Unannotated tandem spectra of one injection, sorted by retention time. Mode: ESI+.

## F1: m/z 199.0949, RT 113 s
strong (>30%): 108.015 111.041 111.087 156.071 163.075 166.044 180.061 181.087 188.068 199.094
medium (5-30%): 97.067 154.106 159.109 167.083

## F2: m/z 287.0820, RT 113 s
strong (>30%): 97.005 111.036 112.088 149.073 177.068 217.071 238.133 243.055 245.067 253.091 254.101 285.273 285.332 287.081

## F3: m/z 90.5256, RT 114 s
strong (>30%): 79.019 81.014 88.022 88.051
medium (5-30%): 88.125

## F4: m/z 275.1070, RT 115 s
strong (>30%): 116.068 154.051 156.083 159.092 160.081 162.040 183.085 184.075 202.085 203.094 205.102 215.139 253.094 275.111

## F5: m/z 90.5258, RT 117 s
strong (>30%): 79.016 88.024

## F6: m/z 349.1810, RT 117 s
strong (>30%): 185.081 349.184
medium (5-30%): 102.056 116.070 141.023 166.085 171.085 189.051 210.077 269.003 309.063 320.071 340.117 347.215

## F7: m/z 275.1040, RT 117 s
strong (>30%): 125.063 159.091 160.093 167.069 172.070 184.078 188.071 192.106 202.086 203.094 205.096 213.024 259.116 275.102

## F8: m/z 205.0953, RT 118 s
strong (>30%): 120.084 187.094 188.072
medium (5-30%): 105.032 132.083 137.066 151.046 156.084 169.082 188.094 189.097 193.069 194.084 197.081

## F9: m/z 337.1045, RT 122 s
strong (>30%): 335.167 337.103
medium (5-30%): 114.055 120.082 123.085 130.157 165.093 181.121 208.975 256.920 272.103 276.109 276.162 301.004

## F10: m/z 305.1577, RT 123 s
strong (>30%): 305.159
medium (5-30%): 116.071 130.158 177.068 181.073 287.081 303.139
weak (<5%): 106.061 137.060 207.109 226.130 245.074 246.078 291.162

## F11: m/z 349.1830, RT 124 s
strong (>30%): 349.183
medium (5-30%): 139.054 169.053 185.081 186.082 214.053 230.118 237.076 251.077 255.053 282.088 306.120 309.063 347.215

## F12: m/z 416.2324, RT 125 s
strong (>30%): 130.160
medium (5-30%): 110.069 131.162 147.041 169.051 179.067 200.059 217.097 233.080 257.140 308.192 321.047 414.175 416.229

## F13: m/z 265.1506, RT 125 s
strong (>30%): 120.080 203.112 205.084 265.154
medium (5-30%): 85.069 91.059 109.103 143.061 161.094 175.072 196.061 199.036 217.041 219.150

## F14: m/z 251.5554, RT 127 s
strong (>30%): 89.061 126.070 139.075 163.081 171.062 176.046 188.065 190.121 193.117 206.991 210.031 235.026 240.073 246.027

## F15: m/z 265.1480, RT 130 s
strong (>30%): 120.084 175.122 265.146
medium (5-30%): 93.072 109.067 111.045 132.148 180.074 181.017 197.042 203.105 215.133 246.080 247.130

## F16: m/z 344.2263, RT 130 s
strong (>30%): 105.033 133.086 163.076 181.052 185.079 287.085 327.200
medium (5-30%): 153.055 177.065 183.062 183.096 186.082 199.093 291.094

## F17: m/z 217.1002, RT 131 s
strong (>30%): 144.080 183.105 217.104
medium (5-30%): 97.065 109.105 125.064 134.006 141.087 161.071 181.087 181.137 199.137 201.126 206.051

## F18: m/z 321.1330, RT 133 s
strong (>30%): 188.073 201.110 203.063 211.105 242.077 274.117 275.066 319.135 321.130
medium (5-30%): 113.025 181.051 245.055 263.030 312.094

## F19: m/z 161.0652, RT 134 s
strong (>30%): 161.065
medium (5-30%): 97.063 100.993 114.091 118.044 125.056 138.046 139.052 139.094 141.049 142.097 143.070 144.074 147.050

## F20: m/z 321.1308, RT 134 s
strong (>30%): 321.133
medium (5-30%): 159.126 169.085 173.081 187.085 189.076 210.995 236.159 241.252 274.120 295.008 303.130 307.171 319.133

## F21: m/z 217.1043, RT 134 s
strong (>30%): 139.074 140.106 162.006 199.098 217.105
medium (5-30%): 93.074 105.125 144.078 152.071 154.120 177.050 183.102 184.108 195.047

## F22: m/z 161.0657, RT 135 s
strong (>30%): 143.072 161.066
medium (5-30%): 84.882 111.034 113.040 114.035 125.059 135.051 138.047 146.037 149.057 151.060 155.037 158.020

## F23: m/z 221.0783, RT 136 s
strong (>30%): 158.116 167.106 221.077
medium (5-30%): 81.074 105.030 108.083 136.116 147.079 161.071 168.041 176.078 181.067 199.085 214.117

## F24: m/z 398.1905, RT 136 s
strong (>30%): 337.178 352.188 398.192
medium (5-30%): 110.073 127.029 156.074 181.107 195.083 199.183 209.080 239.132 251.128 308.201 338.183

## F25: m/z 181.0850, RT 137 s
strong (>30%): 154.090 159.967 163.074 181.085
medium (5-30%): 95.085 97.973 121.106 138.113 150.060 155.047 159.044 162.001 177.066 178.115

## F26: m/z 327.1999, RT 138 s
strong (>30%): 89.060 133.087 280.162 327.201
medium (5-30%): 99.085 120.082 139.047 153.063 165.024 177.110 183.101 221.040 281.171 321.745

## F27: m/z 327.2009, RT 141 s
strong (>30%): 89.059 133.086 134.088 177.068 183.078 233.083 249.087 250.072 325.158 327.200
medium (5-30%): 177.112 194.086 271.071 307.146

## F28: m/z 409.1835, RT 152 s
strong (>30%): 409.187
medium (5-30%): 124.037 148.063 163.081 163.142 181.052 181.086 209.077 221.129 225.085 268.081 280.144 352.222 407.185

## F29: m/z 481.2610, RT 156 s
strong (>30%): 481.261
medium (5-30%): 97.030 137.060 139.118 247.145 251.125 253.097 277.120 281.137 283.151 298.124 351.144 479.184 479.218

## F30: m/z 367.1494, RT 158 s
strong (>30%): 121.043 136.082 207.066 226.105 349.138 365.130 365.206 367.149
medium (5-30%): 139.046 155.038 209.087 267.139 324.037 331.129

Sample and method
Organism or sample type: Homo sapiens
Mass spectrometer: maXis (Bruker Daltonics maXis series)
Preparation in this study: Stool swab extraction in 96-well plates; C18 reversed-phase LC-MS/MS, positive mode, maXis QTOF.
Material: human stool
Data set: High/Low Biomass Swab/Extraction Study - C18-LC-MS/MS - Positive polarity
